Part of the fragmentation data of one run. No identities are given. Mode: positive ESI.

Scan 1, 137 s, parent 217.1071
strong (>30%): 83.050 111.044 155.070 173.081 217.107
medium (5-30%): 55.055 89.060 98.060 101.060 127.075 129.055 173.013 199.096
weak (<5%): 113.060 129.070 130.032

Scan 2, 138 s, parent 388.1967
strong (>30%): 100.076 111.044 388.197
medium (5-30%): 55.055 69.034 72.082 83.050 128.071 274.129
weak (<5%): 66.088 67.055 129.055 238.108

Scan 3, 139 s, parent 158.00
strong (>30%): 97.008 125.003
medium (5-30%): 78.998 106.992 139.018

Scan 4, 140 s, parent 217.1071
strong (>30%): 111.044 155.070 173.081 217.107
medium (5-30%): 55.055 83.050 89.060 98.060 101.060 127.076 129.055 130.032 173.013 199.097
weak (<5%): 113.060 129.070

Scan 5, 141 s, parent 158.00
strong (>30%): 97.008 125.003
medium (5-30%): 78.998 106.992
weak (<5%): 139.018

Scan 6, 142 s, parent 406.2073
strong (>30%): 100.076 274.128
medium (5-30%): 55.055 69.034 72.081 83.050 111.044 128.071 129.055 165.076 292.139 388.196
weak (<5%): 81.034 406.206

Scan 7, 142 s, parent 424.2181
strong (>30%): 100.076 274.128 292.139
medium (5-30%): 55.055 69.034 72.082 83.050 111.045 128.071 129.055 165.076 388.196
weak (<5%): 406.208

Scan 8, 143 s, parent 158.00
strong (>30%): 97.008 125.003
medium (5-30%): 78.998 106.992 139.018
weak (<5%): 158.003

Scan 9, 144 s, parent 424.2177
strong (>30%): 100.076 274.128
medium (5-30%): 55.055 69.034 72.081 83.050 111.044 128.071 129.055 165.076 292.139 388.196 406.205
weak (<5%): 85.029 147.065

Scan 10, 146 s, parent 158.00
strong (>30%): 97.008 125.003
medium (5-30%): 78.998 106.992 139.018

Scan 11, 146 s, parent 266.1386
strong (>30%): 105.070 230.117
medium (5-30%): 122.096 206.118 248.128 266.139
weak (<5%): 59.050 79.055 83.050 126.055 148.076

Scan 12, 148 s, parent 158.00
strong (>30%): 97.008 125.003
medium (5-30%): 78.998 106.992 139.018

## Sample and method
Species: Cladosporium cladosporioides
Mass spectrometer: Q Exactive Plus
Preparation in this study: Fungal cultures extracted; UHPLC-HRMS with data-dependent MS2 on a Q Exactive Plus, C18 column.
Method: UHPLC-HRMS ddMS2 C18 Q Exactive Plus
Data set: environmental fungi dataset 01
Tags: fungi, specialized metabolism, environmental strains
